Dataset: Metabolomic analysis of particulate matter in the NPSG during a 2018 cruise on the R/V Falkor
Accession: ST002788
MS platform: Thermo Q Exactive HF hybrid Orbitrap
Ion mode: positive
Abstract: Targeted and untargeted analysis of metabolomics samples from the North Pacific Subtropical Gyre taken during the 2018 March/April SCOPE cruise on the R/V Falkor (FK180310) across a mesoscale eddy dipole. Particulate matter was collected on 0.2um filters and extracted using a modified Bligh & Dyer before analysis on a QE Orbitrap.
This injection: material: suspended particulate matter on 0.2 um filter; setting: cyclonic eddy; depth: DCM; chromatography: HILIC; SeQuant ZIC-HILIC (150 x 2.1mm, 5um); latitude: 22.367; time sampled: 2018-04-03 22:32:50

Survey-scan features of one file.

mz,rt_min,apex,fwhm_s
135.024,13.19,8.1e5,28
480.005,13.19,6.3e5,22
407.936,13.19,5.4e5,27
711.891,13.19,5.0e5,23
248.022,13.21,9.6e6,26
465.926,13.21,7.8e6,27
363.015,13.21,4.5e6,25
333.968,13.21,8.8e5,37
596.897,13.21,6.1e5,26
365.011,13.21,5.9e5,24
448.899,13.21,3.6e5,28
391.958,13.22,5.5e6,30
94.046,13.22,3.2e6,870
467.922,13.22,2.4e6,29
350.932,13.22,2.4e6,35
393.955,13.22,1.4e6,29
494.869,13.22,6.9e5,32
352.928,13.22,5.9e5,36
95.044,13.22,5.0e5,556
94.546,13.22,3.9e5,33
139.123,13.22,3.7e5,140
367.958,13.24,5.7e5,27
293.991,13.24,3.8e5,30
142.939,13.30,4.7e6,4
137.983,13.30,4.3e6,4
252.977,13.30,2.2e6,4
367.971,13.30,7.6e5,4
179.010,13.30,7.2e5,4
64.016,13.30,6.3e5,4
224.979,13.30,6.3e5,4
235.950,13.30,6.3e5,4
322.946,13.30,5.2e5,4
482.966,13.30,4.9e5,5
87.092,13.30,4.9e5,4
221.008,13.33,1.8e6,55
265.003,13.33,1.3e6,62
246.021,13.34,1.5e6,55
203.998,13.41,5.7e5,58
420.901,13.41,5.6e5,46
227.128,13.41,4.0e5,69
292.014,13.42,4.2e5,65
244.024,13.45,9.1e6,56
250.988,13.51,1.5e7,67
142.939,13.51,5.0e6,3
137.983,13.51,3.1e6,4
224.979,13.51,1.6e6,4
252.977,13.51,1.4e6,4
212.095,13.51,1.0e6,184
268.014,13.51,1.0e6,67
396.914,13.51,9.5e5,4
470.882,13.51,9.2e5,4
322.946,13.51,7.3e5,4
367.971,13.51,5.2e5,4
122.006,13.51,4.7e5,4
64.016,13.51,4.5e5,4
235.950,13.51,4.1e5,4
281.920,13.51,3.6e5,4
223.977,13.51,3.6e5,66
113.108,13.56,4.4e5,220
202.997,13.61,5.1e6,59
218.975,13.61,1.1e6,56
204.995,13.61,7.6e5,59
338.342,13.61,6.4e5,203
142.939,13.68,7.2e5,4
123.081,13.73,1.4e6,561
224.979,13.73,1.0e6,7
183.102,13.73,3.7e5,535
74.097,13.79,4.4e6,192
97.065,13.82,7.1e5,434
169.086,13.85,6.1e5,621
95.086,13.87,4.1e5,633
312.041,13.93,4.9e5,154
128.954,14.11,3.2e6,4
182.032,14.56,6.1e5,403
128.954,14.74,3.4e6,4
124.041,14.87,3.0e6,394
123.040,14.88,2.3e7,396
296.046,14.88,1.2e6,262
128.954,14.91,4.0e5,4
180.044,14.94,9.6e5,392
128.954,14.97,5.4e6,4
128.954,15.26,1.8e6,4
62.982,15.26,4.7e5,5
120.973,15.26,4.4e5,4
139.018,15.35,4.9e6,393
128.954,15.43,1.2e6,4
62.982,15.43,7.1e5,7
120.972,15.43,5.2e5,4
82.014,15.47,1.1e6,149
128.954,15.72,1.8e6,3
120.972,15.72,5.3e5,3
62.982,15.72,5.3e5,4
125.038,15.79,3.5e6,394
183.028,15.85,6.2e5,365
239.021,16.57,3.6e5,279
175.119,16.83,5.6e5,37
181.031,16.86,2.2e6,369
225.021,16.86,4.5e5,366
61.040,17.28,5.7e5,429
82.014,17.51,1.1e6,247
155.982,17.51,4.9e5,364
128.954,17.60,1.5e6,4
141.051,17.80,4.6e6,395
142.052,17.80,6.2e5,391
199.041,17.80,5.7e5,365
197.008,17.89,1.1e6,367
313.000,17.89,3.7e5,365
128.954,18.06,6.9e6,4
122.006,18.06,3.2e6,4
62.982,18.06,2.2e6,5
120.972,18.06,2.1e6,4
87.092,18.06,1.5e6,4
186.944,18.06,1.3e6,5
137.984,18.06,6.4e5,4
163.033,18.06,4.7e5,4
64.016,18.06,4.4e5,4
111.092,18.06,4.2e5,4
96.958,18.06,4.0e5,4
128.954,18.91,3.0e6,4
186.944,18.91,7.2e5,4
62.982,18.91,5.3e5,4
97.992,19.08,2.9e6,393
166.046,19.32,8.6e5,399
114.092,19.45,3.9e5,677
214.090,19.54,5.6e5,486
100.025,19.83,1.1e6,323
151.035,19.97,7.3e5,380
122.007,20.10,3.5e6,35
96.958,20.10,5.9e5,27
123.007,20.10,4.9e5,22
137.984,20.15,7.3e5,34
163.033,20.15,6.7e5,35
124.004,20.15,5.2e5,25
284.927,20.15,4.0e5,25
272.970,20.16,4.7e5,56
162.929,20.19,9.7e5,42
136.950,20.21,5.1e5,33
120.972,20.24,3.5e6,40
161.999,20.25,6.2e5,33
186.944,20.27,7.4e6,50
203.956,20.27,6.1e5,38
226.936,20.29,4.8e6,64
202.922,20.29,2.0e6,42
268.893,20.29,1.5e6,55
83.061,20.29,1.3e6,7
118.087,20.41,1.3e6,5
530.815,20.44,1.1e6,33
359.881,20.44,6.4e5,40
464.844,20.45,2.4e6,64
308.886,20.45,9.2e5,62
374.858,20.45,7.6e5,57
372.894,20.47,3.6e5,53
292.908,20.48,5.4e6,67
62.061,20.48,1.9e6,11
118.086,20.48,1.4e6,51
252.916,20.50,1.2e6,58
570.810,20.50,9.5e5,62
358.880,20.51,3.6e6,67
332.901,20.51,7.1e5,57
504.837,20.51,4.0e5,62
399.874,20.53,3.7e5,47
294.905,20.54,8.8e5,48
424.851,20.54,6.1e5,25
293.909,20.56,7.3e5,57
398.872,20.59,2.1e6,64
360.877,20.59,5.7e5,66
676.773,20.59,4.5e5,56
60.045,20.60,2.2e6,69
74.097,20.71,1.3e6,36
94.546,20.71,4.1e5,28
414.850,20.75,3.8e5,63
97.992,20.76,5.2e5,15
129.332,20.78,3.6e5,10
62.061,20.84,1.9e6,17
62.061,20.93,1.8e6,9
302.905,21.02,5.9e5,69
123.041,21.05,2.2e6,4
396.875,21.05,4.7e5,42
502.838,21.05,4.3e5,40
568.785,21.06,3.8e5,38
184.920,21.08,9.7e5,43
144.927,21.09,5.8e6,44
250.892,21.09,2.7e6,43
123.041,21.09,2.3e6,28
396.849,21.09,1.0e6,40
418.857,21.09,5.1e5,39
128.576,21.09,4.1e5,9
129.333,21.09,3.8e5,11
466.841,21.11,5.7e5,72
777.798,21.12,3.6e5,38
462.820,21.14,7.6e5,41
502.814,21.14,4.5e5,37
732.803,21.14,4.1e5,43
290.884,21.15,2.3e6,43
356.856,21.15,1.4e6,41
564.839,21.15,5.6e5,41
312.892,21.15,4.5e5,43
334.874,21.16,8.3e5,40
480.857,21.16,5.0e5,41
170.950,21.16,4.9e5,68
850.789,21.18,4.0e5,37
169.980,21.24,1.2e6,68
542.857,21.24,6.0e5,41
648.821,21.25,4.4e5,41
448.850,21.25,3.6e5,18
527.887,21.27,1.1e6,60
381.904,21.27,8.2e5,64
169.949,21.27,6.6e5,69
611.869,21.27,6.1e5,48
404.887,21.27,4.6e5,58
466.887,21.27,4.3e5,27
94.546,21.27,4.1e5,20
320.904,21.28,6.6e5,70
509.851,21.28,3.7e5,23
209.973,21.30,5.1e5,69
146.925,21.31,5.0e5,41
864.783,21.33,8.9e5,16
487.868,21.33,7.0e5,45
771.784,21.33,4.5e5,22
682.825,21.33,3.7e5,25
693.816,21.33,3.6e5,28
424.864,21.34,1.1e7,55
314.903,21.34,3.6e6,63
236.922,21.34,1.3e6,69
62.061,21.34,9.1e5,12
749.802,21.34,8.8e5,30
687.802,21.34,6.0e5,21
885.797,21.34,4.5e5,34
382.904,21.34,4.0e5,51
236.933,21.34,3.6e5,35
106.972,21.36,6.1e5,64
499.828,21.36,3.6e5,27
105.043,21.37,1.7e6,21
60.045,21.37,1.6e6,4
398.885,21.37,5.0e5,43
738.812,21.39,4.0e6,43
782.775,21.39,1.6e6,35
319.904,21.39,9.9e5,65
665.820,21.39,9.1e5,29
342.886,21.39,7.9e5,60
801.314,21.39,7.5e5,27
645.810,21.39,6.2e5,21
740.783,21.39,4.5e5,13
781.304,21.39,4.4e5,16
843.806,21.39,3.8e5,16
212.936,21.40,5.7e6,69
778.830,21.40,4.2e6,43
358.918,21.40,3.9e6,68
274.936,21.40,3.8e6,69
822.794,21.40,2.9e6,42
853.794,21.40,1.8e6,33
760.794,21.40,1.4e6,43
717.833,21.40,9.6e5,43
844.775,21.40,8.7e5,34
759.824,21.40,4.9e5,14
678.775,21.40,3.7e5,17
727.821,21.42,2.7e6,28
341.885,21.42,1.4e6,65
764.739,21.42,1.1e6,40
707.811,21.42,8.8e5,30
843.305,21.42,7.6e5,19
695.852,21.42,6.7e5,48
698.766,21.42,6.7e5,35
728.322,21.42,5.6e5,25
550.870,21.42,5.2e5,43
808.799,21.42,4.5e5,14
813.775,21.42,4.4e5,20
885.295,21.42,4.1e5,14
724.816,21.42,3.9e5,11
426.869,21.42,3.8e5,54
275.914,21.43,1.9e6,67
780.802,21.43,1.4e6,28
621.857,21.43,1.1e6,33
381.878,21.43,8.3e5,53
447.850,21.43,8.3e5,52
528.888,21.43,5.7e5,55
655.833,21.43,5.4e5,29
579.865,21.43,5.2e5,13
656.801,21.43,4.8e5,19
729.793,21.43,4.6e5,11
766.807,21.43,4.2e5,12
770.814,21.43,3.8e5,16
129.333,21.43,3.7e5,12
526.834,21.43,3.6e5,26
552.811,21.45,7.5e6,43
610.866,21.45,6.3e6,55
873.804,21.45,1.1e6,14
633.851,21.45,1.0e6,49
382.879,21.45,5.6e5,50
340.882,21.46,3.9e7,63
296.918,21.46,1.8e7,69
64.016,21.46,1.8e7,26
402.882,21.46,1.5e7,63
380.900,21.46,1.3e7,67
526.883,21.46,1.2e7,65
548.865,21.46,1.1e7,55
486.865,21.46,1.1e7,54
716.830,21.46,9.6e6,44
486.839,21.46,8.0e6,50
570.847,21.46,7.9e6,50
208.939,21.46,6.7e6,68
694.848,21.46,6.2e6,50
884.795,21.46,3.5e6,34
614.812,21.46,3.2e6,43
698.795,21.46,2.7e6,43
747.830,21.46,1.8e6,28
643.839,21.46,1.7e6,41
78.956,21.46,9.2e5,40
104.009,21.46,8.0e5,50
82.027,21.46,6.9e5,26
833.785,21.46,6.8e5,33
634.820,21.46,6.7e5,20
425.868,21.46,5.9e5,48
675.341,21.46,5.8e5,20
686.331,21.46,4.8e5,12
823.796,21.46,4.1e5,17
95.044,21.46,4.1e5,16
517.865,21.46,3.9e5,12
128.954,21.47,3.8e8,71
274.910,21.47,7.7e7,67
62.982,21.47,4.5e7,71
380.875,21.47,2.3e7,55
654.830,21.47,6.2e6,43
508.847,21.47,4.9e6,50
592.829,21.47,4.1e6,43
530.831,21.47,3.2e6,43
636.794,21.47,2.9e6,43
658.775,21.47,2.6e6,41
592.803,21.47,2.5e6,43
358.893,21.47,2.2e6,55
420.867,21.47,2.2e6,49
696.821,21.47,1.3e6,13
276.914,21.47,1.1e6,67
106.972,21.47,7.0e5,4
541.819,21.47,6.9e5,35
605.793,21.47,5.7e5,23
539.847,21.47,5.6e5,32
625.790,21.47,5.5e5,18
875.776,21.47,5.2e5,19
667.793,21.47,5.2e5,12
603.819,21.47,5.1e5,27
528.856,21.47,4.4e5,27
550.838,21.47,4.0e5,11
644.340,21.47,3.8e5,13
234.918,21.49,9.7e7,69
168.946,21.49,4.8e7,70
318.900,21.49,2.4e7,67
446.846,21.49,1.6e7,54
464.883,21.49,1.1e7,64
632.848,21.49,1.0e7,50
800.812,21.49,7.6e6,44
252.928,21.49,5.8e6,68
676.811,21.49,3.5e6,44
758.821,21.49,3.1e6,32
842.803,21.49,2.8e6,29
674.839,21.49,2.7e6,29
442.901,21.49,2.4e6,68
769.812,21.49,2.3e6,28
685.830,21.49,2.1e6,37
811.803,21.49,2.1e6,32
862.813,21.49,1.9e6,49
720.776,21.49,1.7e6,43
705.839,21.49,1.7e6,24
789.822,21.49,1.7e6,24
601.847,21.49,1.6e6,39
354.895,21.49,1.6e6,54
663.848,21.49,1.4e6,33
831.813,21.49,1.3e6,28
612.838,21.49,1.3e6,27
804.758,21.49,1.3e6,42
559.856,21.49,9.0e5,33
718.802,21.49,8.9e5,17
623.829,21.49,8.6e5,32
581.838,21.49,8.3e5,15
759.323,21.49,8.3e5,19
742.756,21.49,8.0e5,44
826.739,21.49,7.8e5,42
791.794,21.49,7.5e5,31
717.331,21.49,5.4e5,34
770.313,21.49,5.2e5,31
854.296,21.49,5.1e5,6
802.782,21.49,4.5e5,28
812.304,21.49,4.5e5,41
488.869,21.49,4.3e5,45
408.869,21.49,4.1e5,42
751.775,21.49,4.0e5,13
633.349,21.49,3.9e5,26
709.784,21.49,3.9e5,25
874.305,21.49,3.8e5,5
590.856,21.50,1.2e6,30
561.829,21.50,5.3e5,24
706.341,21.50,4.6e5,12
748.332,21.50,4.0e5,14
790.322,21.50,3.6e5,30
94.046,21.52,2.7e6,7
194.140,21.53,6.4e5,3
102.034,21.53,4.1e5,5
